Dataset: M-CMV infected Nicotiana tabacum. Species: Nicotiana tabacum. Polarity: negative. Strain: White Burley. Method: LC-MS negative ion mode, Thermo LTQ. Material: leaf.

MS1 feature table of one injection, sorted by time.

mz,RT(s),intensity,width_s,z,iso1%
551.9,38,3.5e3,4,-,-
662.9,38,3.4e3,3,-,-
674.9,38,3.4e3,3,-,-
479.0,38,3.3e3,6,-,-
589.9,38,3.3e3,4,-,-
917.6,38,3.3e3,4,-,-
542.9,38,3.3e3,6,-,-
544.8,38,3.3e3,6,-,-
493.8,38,3.3e3,3,-,-
565.1,38,3.2e3,1,-,-
986.2,38,3.2e3,4,-,-
552.9,38,3.1e3,2,-,-
861.5,38,3.0e3,5,-,-
217.0,38,3.0e3,3,-,-
523.7,38,3.0e3,3,-,-
738.8,38,2.8e3,5,-,-
880.2,38,2.7e3,4,-,-
999.5,38,2.6e3,6,-,-
474.9,38,6.3e3,5,-,-
576.7,38,6.2e3,2,-,-
436.0,38,5.7e3,2,-,-
338.8,38,5.5e3,2,-,-
372.7,38,5.4e3,2,-,-
747.2,38,5.0e3,2,-,-
374.9,38,5.0e3,3,-,-
475.9,38,5.0e3,2,-,-
715.9,38,5.0e3,3,-,-
710.7,38,5.0e3,2,-,-
178.0,38,4.8e3,2,-,-
536.8,38,4.6e3,2,-,-
919.8,38,4.6e3,2,-,-
548.6,38,4.5e3,2,-,-
512.8,38,4.5e3,2,-,-
920.9,38,4.4e3,3,1,51
728.6,38,4.4e3,5,-,-
676.7,38,4.4e3,2,-,-
696.0,38,4.3e3,3,-,-
652.6,38,4.2e3,3,-,-
477.9,38,4.2e3,5,-,-
607.8,38,4.1e3,2,-,-
758.7,38,4.1e3,4,-,-
775.8,38,4.0e3,2,-,-
234.2,38,4.0e3,5,-,-
610.0,38,4.0e3,3,-,-
578.7,38,4.0e3,2,-,-
600.4,38,3.9e3,3,-,-
698.5,38,3.9e3,2,-,-
885.5,38,3.9e3,2,-,-
841.8,38,3.8e3,5,1,85
855.4,38,3.8e3,4,1,86
573.7,38,3.7e3,4,-,-
845.7,38,3.6e3,3,-,-
788.6,38,3.6e3,5,-,-
373.9,38,3.6e3,2,-,-
853.1,38,3.5e3,5,-,-
751.4,38,3.5e3,2,-,-
537.7,38,3.4e3,2,-,-
792.8,38,3.3e3,5,-,-
940.3,38,3.3e3,5,-,-
562.0,38,3.3e3,5,-,-
586.9,38,3.2e3,3,-,-
421.9,38,3.2e3,4,-,-
653.7,38,3.1e3,4,-,-
718.4,38,3.1e3,2,-,-
570.6,38,3.1e3,2,-,-
700.5,38,2.9e3,5,-,-
964.2,38,2.8e3,4,-,-
468.8,38,2.7e3,3,-,-
684.7,38,2.7e3,3,-,-
821.0,38,2.1e3,5,-,-
334.1,38,2.0e3,3,-,-
292.1,39,6.8e3,3,-,-
714.8,39,5.5e3,3,-,-
605.8,39,5.4e3,3,1,50
441.0,39,5.4e3,4,-,-
540.7,39,5.4e3,2,-,-
800.6,39,5.1e3,4,-,-
541.7,39,5.0e3,4,-,-
298.9,39,4.9e3,2,-,-
601.7,39,4.9e3,3,-,-
679.7,39,4.8e3,2,-,-
713.9,39,4.5e3,3,-,-
891.1,39,4.5e3,4,-,-
574.5,39,4.4e3,3,-,-
734.8,39,4.2e3,5,-,-
846.7,39,4.1e3,3,-,-
320.0,39,4.0e3,6,-,-
975.6,39,4.0e3,5,-,-
749.9,39,3.9e3,4,-,-
941.4,39,3.8e3,3,-,-
848.5,39,3.7e3,3,-,-
678.7,39,3.7e3,4,-,-
721.8,39,3.5e3,3,-,-
712.7,39,3.5e3,5,-,-
946.8,39,3.3e3,2,-,-
987.8,39,3.3e3,4,-,-
850.4,39,3.2e3,4,-,-
651.0,39,2.8e3,4,-,-
473.0,39,2.7e3,5,-,-
992.6,39,2.6e3,2,-,-
866.6,39,2.3e3,3,-,-
905.2,39,6.4e3,2,-,-
706.7,39,6.3e3,3,-,-
703.7,39,6.2e3,2,-,-
669.7,39,6.1e3,2,1,50
564.6,39,6.1e3,2,-,-
687.8,39,5.7e3,3,-,-
504.9,39,5.4e3,3,-,-
701.7,39,5.3e3,2,-,-
970.6,39,5.3e3,3,1,55
780.8,39,5.1e3,4,1,45
868.6,39,5.1e3,3,-,-
639.7,39,5.0e3,2,-,-
752.5,39,4.8e3,2,-,-
773.7,39,4.6e3,2,1,78
805.4,39,4.5e3,3,-,-
777.6,39,4.4e3,3,1,74
642.8,39,4.3e3,3,-,-
786.4,39,4.2e3,5,-,-
742.6,39,4.2e3,2,-,-
864.2,39,4.0e3,4,-,-
299.8,39,4.0e3,3,-,-
803.1,39,3.9e3,3,-,-
943.4,39,3.6e3,3,-,-
649.8,39,3.4e3,4,-,-
881.3,39,3.4e3,4,-,-
844.8,39,3.3e3,4,-,-
735.9,39,3.2e3,6,-,-
754.6,39,3.1e3,3,-,-
585.8,39,3.0e3,2,-,-
878.5,39,3.0e3,2,-,-
901.3,39,2.8e3,5,-,-
937.3,39,2.8e3,3,-,-
561.1,39,2.7e3,5,-,-
663.8,39,2.5e3,3,-,-
655.9,39,2.5e3,5,-,-
645.0,39,2.4e3,3,-,-
666.0,40,6.4e3,4,-,-
451.0,40,5.6e3,4,-,-
485.8,40,5.1e3,4,-,-
787.8,40,4.9e3,3,-,-
690.7,40,4.7e3,2,-,-
772.9,40,4.7e3,4,-,-
933.0,40,4.2e3,2,1,56
688.8,40,4.1e3,5,-,-
874.8,40,4.0e3,3,-,-
815.8,40,4.0e3,5,-,-
789.8,40,3.8e3,4,-,-
587.9,40,3.8e3,5,-,-
446.0,40,3.7e3,4,-,-
908.3,40,3.5e3,3,-,-
345.1,40,3.5e3,5,-,-
783.5,40,3.4e3,5,-,-
709.8,40,2.8e3,3,-,-
840.8,40,2.7e3,2,-,-
469.9,40,2.7e3,4,-,-
855.0,40,2.7e3,5,-,-
906.7,40,2.5e3,5,-,-
979.7,40,2.3e3,3,-,-
512.0,40,6.8e3,3,1,49
385.9,40,5.9e3,2,-,-
447.0,40,5.8e3,4,-,-
486.9,40,5.7e3,3,-,-
916.8,40,5.0e3,3,-,-
793.8,40,4.8e3,3,-,-
549.8,40,4.4e3,3,-,-
888.8,40,4.4e3,3,-,-
897.5,40,4.4e3,4,-,-
898.7,40,4.3e3,3,-,-
859.7,40,3.9e3,4,-,-
790.7,40,3.8e3,4,-,-
613.0,40,3.8e3,4,-,-
611.1,40,3.7e3,4,-,-
648.5,40,3.6e3,4,-,-
953.8,40,3.6e3,4,-,-
80.3,40,3.1e3,6,-,-
994.4,40,3.1e3,2,1,55
986.7,40,3.0e3,2,-,-
472.1,40,2.7e3,7,-,-
699.4,40,2.7e3,5,-,-
804.7,40,2.6e3,4,-,-
330.2,40,2.2e3,2,-,-
318.2,40,6.7e3,3,-,-
349.1,40,6.6e3,3,-,-
448.0,40,5.9e3,5,-,-
331.3,40,5.9e3,3,-,-
442.0,40,5.6e3,4,-,-
280.0,40,5.6e3,4,-,-
509.0,40,5.0e3,1,-,-
883.1,40,5.0e3,3,-,-
528.0,40,4.8e3,2,-,-
595.1,40,4.6e3,2,-,-
369.0,40,4.3e3,5,-,-
575.0,40,4.1e3,4,-,-
597.2,40,4.1e3,3,-,-
822.7,40,3.7e3,3,-,-
829.7,40,3.6e3,3,-,-
787.3,40,3.5e3,5,-,-
976.6,40,3.4e3,5,-,-
873.5,40,3.2e3,3,-,-
673.9,40,3.1e3,6,-,-
580.9,40,3.1e3,4,-,-
695.0,40,2.9e3,6,-,-
457.0,40,2.7e3,4,-,-
272.1,40,2.7e3,5,-,-
866.2,40,2.7e3,3,-,-
911.6,40,2.6e3,3,-,-
833.8,40,2.6e3,3,-,-
751.9,40,2.5e3,3,-,-
230.1,41,6.6e3,3,-,-
305.3,41,6.3e3,2,-,-
116.2,41,5.8e3,5,-,-
406.1,41,5.6e3,3,-,-
298.1,41,5.0e3,3,-,-
344.1,41,4.2e3,2,-,-
214.4,41,4.0e3,3,-,-
584.1,41,4.0e3,4,-,-
935.4,41,3.8e3,3,-,-
307.1,41,3.6e3,3,-,-
321.1,41,3.6e3,6,-,-
423.0,41,3.5e3,2,-,-
630.9,41,3.4e3,6,-,-
358.3,41,3.1e3,4,-,-
630.1,41,3.1e3,3,-,-
85.1,41,3.0e3,1,-,-
614.0,41,2.5e3,6,-,-
519.9,41,2.4e3,6,-,-
795.8,41,2.2e3,3,-,-
715.4,41,2.2e3,4,-,-
694.0,41,1.7e3,2,-,-
381.0,41,6.5e3,3,-,-
591.0,41,6.1e3,5,1,57
241.1,41,6.0e3,5,-,-
318.7,41,5.7e3,9,-,-
326.0,41,5.4e3,3,1,34
113.1,41,4.9e3,5,-,-
343.1,41,4.9e3,3,-,-
435.1,41,4.5e3,6,-,-
382.1,41,4.3e3,4,-,-
506.9,41,3.9e3,7,-,-
329.2,41,3.8e3,4,-,-
576.0,41,3.8e3,5,-,-
240.1,41,3.5e3,3,-,-
498.2,41,3.2e3,3,-,-
282.3,41,2.7e3,4,-,-
526.1,41,2.5e3,5,-,-
383.0,41,2.1e3,7,-,-
756.0,41,2.1e3,4,-,-
754.1,41,1.7e3,2,-,-
469.1,42,6.1e3,1,-,-
315.1,42,5.5e3,4,-,-
281.2,42,5.3e3,6,-,-
569.0,42,5.3e3,2,-,-
205.1,42,5.3e3,5,-,-
387.3,42,4.0e3,3,-,-
622.1,42,3.9e3,2,-,-
491.1,42,3.9e3,1,-,-
350.9,42,2.7e3,3,-,-
398.9,42,2.7e3,4,-,-
600.1,42,2.4e3,2,-,-
351.9,42,2.3e3,2,-,-
626.9,42,2.1e3,5,-,-
490.2,42,1.6e3,4,-,-
624.0,42,1.5e3,7,-,-
679.2,42,1.4e3,3,-,-
207.2,42,5.7e3,3,-,-
389.0,42,5.2e3,4,-,-
228.1,42,4.7e3,5,-,-
304.0,42,3.7e3,2,-,-
314.4,42,2.3e3,3,-,-
582.1,42,2.3e3,3,-,-
519.1,42,2.3e3,5,-,-
626.1,42,1.6e3,4,-,-
206.1,42,1.4e3,5,-,-
721.2,42,1.0e3,4,-,-
337.2,43,4.9e3,3,-,-
308.0,43,4.5e3,4,-,-
419.0,43,4.4e3,7,-,-
236.9,43,3.4e3,3,-,-
266.0,43,2.1e3,3,-,-
501.3,43,1.6e3,4,-,-
587.0,43,1.5e3,5,-,-
431.1,43,1.4e3,3,-,-
212.1,43,5.5e3,7,-,-
273.0,43,3.2e3,9,-,-
317.0,43,2.7e3,3,-,-
422.0,43,2.4e3,5,-,-
141.1,43,2.4e3,20,-,-
532.1,43,2.3e3,3,-,-
139.0,43,2.0e3,23,-,-
753.1,43,1.5e3,6,-,-
806.9,43,1.2e3,4,-,-
696.9,43,1.2e3,4,-,-
348.0,43,1.1e3,6,-,-
501.9,44,2.9e3,3,-,-
572.1,44,2.4e3,2,-,-
346.0,44,2.1e3,8,-,-
463.1,44,2.1e3,4,-,-
573.1,44,2.1e3,4,-,-
394.1,44,2.0e3,5,-,-
303.0,44,1.7e3,2,-,-
466.1,44,1.6e3,4,-,-
556.9,44,1.5e3,2,-,-
376.1,44,1.3e3,5,-,-
656.4,44,1.1e3,3,-,-
539.4,44,1.0e3,6,-,-
354.2,44,5.9e3,3,-,-
120.0,44,5.1e3,23,-,-
299.0,44,4.8e3,5,-,-
257.1,44,4.7e3,3,-,-
276.9,44,4.4e3,12,-,-
393.1,44,4.0e3,3,-,-
235.0,44,3.4e3,4,-,-
172.2,44,3.1e3,10,-,-
310.0,44,2.1e3,4,-,-
295.1,44,2.1e3,8,-,-
258.1,44,1.7e3,2,-,-
294.3,44,1.6e3,2,-,-
611.0,44,1.3e3,3,-,-
319.5,44,1.2e3,7,-,-
578.1,44,1.2e3,3,-,-
90.2,45,5.6e3,6,-,-
297.1,45,2.7e3,9,-,-
495.0,45,2.3e3,6,-,-
496.8,45,2.3e3,6,-,-
476.4,45,2.2e3,4,-,-
109.1,45,2.0e3,4,-,-
633.1,45,1.7e3,3,-,-
579.9,45,1.7e3,3,-,-
517.7,45,1.6e3,3,-,-
634.4,45,1.5e3,5,-,-
520.9,45,1.5e3,4,-,-
709.1,45,1.4e3,3,-,-
616.0,45,1.3e3,4,-,-
556.1,45,1.3e3,2,-,-
156.1,45,1.2e3,4,-,-
657.2,45,1.0e3,3,-,-
722.8,45,9.1e2,4,-,-
492.9,45,6.8e3,3,1,30
536.8,45,6.8e3,3,1,37
177.0,45,6.4e3,12,-,-
256.3,45,5.2e3,9,-,-
439.1,45,5.2e3,4,-,-
869.3,45,3.9e3,2,1,56
290.3,45,3.3e3,3,-,-
202.0,45,3.1e3,7,-,-
691.1,45,2.3e3,3,-,-
489.1,45,2.2e3,2,-,-
617.0,45,1.9e3,4,-,-
602.1,45,1.8e3,3,-,-
845.6,45,1.7e3,4,-,-
808.1,45,1.7e3,3,-,-
645.3,45,1.6e3,2,-,-
516.0,45,1.6e3,6,-,-
459.1,45,1.6e3,8,-,-
639.1,45,1.5e3,2,-,-
636.2,45,1.4e3,3,-,-
723.4,45,1.0e3,4,-,-
461.2,45,5.5e3,2,-,-
478.2,45,5.2e3,4,-,-
830.9,45,4.4e3,3,-,-
669.0,45,4.0e3,2,-,-
534.9,45,3.9e3,2,-,-
707.2,45,3.8e3,2,-,-
334.2,45,2.6e3,5,-,-
640.1,45,2.4e3,3,-,-
744.8,45,2.1e3,3,1,38
495.9,45,2.0e3,5,-,-
499.0,45,2.0e3,3,-,-
359.3,45,1.7e3,2,-,-
471.2,45,1.6e3,5,-,-
296.1,45,1.3e3,3,-,-
607.3,45,1.3e3,2,-,-
483.2,45,1.2e3,3,-,-
674.9,45,1.2e3,2,-,-
729.4,45,1.2e3,2,-,-
685.5,45,1.0e3,3,-,-
291.2,46,6.7e3,3,1,19
374.9,46,4.5e3,3,-,-
391.1,46,4.0e3,3,-,-
316.1,46,3.7e3,7,-,-
477.0,46,3.0e3,3,-,-
313.1,46,2.6e3,5,-,-
512.7,46,1.9e3,4,-,-
577.2,46,1.9e3,4,-,-
500.1,46,1.7e3,4,-,-
638.4,46,1.6e3,5,-,-
517.0,46,1.5e3,2,-,-
140.2,46,1.4e3,3,-,-
606.2,46,1.3e3,1,-,-
414.1,46,1.1e3,3,-,-
522.1,46,9.8e2,5,-,-
713.4,46,8.5e2,3,-,-
675.7,46,8.4e2,3,-,-
176.1,46,2.8e3,13,-,-
668.4,46,1.3e3,5,-,-
159.1,47,5.2e3,7,-,-
200.3,47,2.8e3,7,-,-
302.1,47,2.6e3,3,-,-
338.9,47,1.6e3,3,-,-
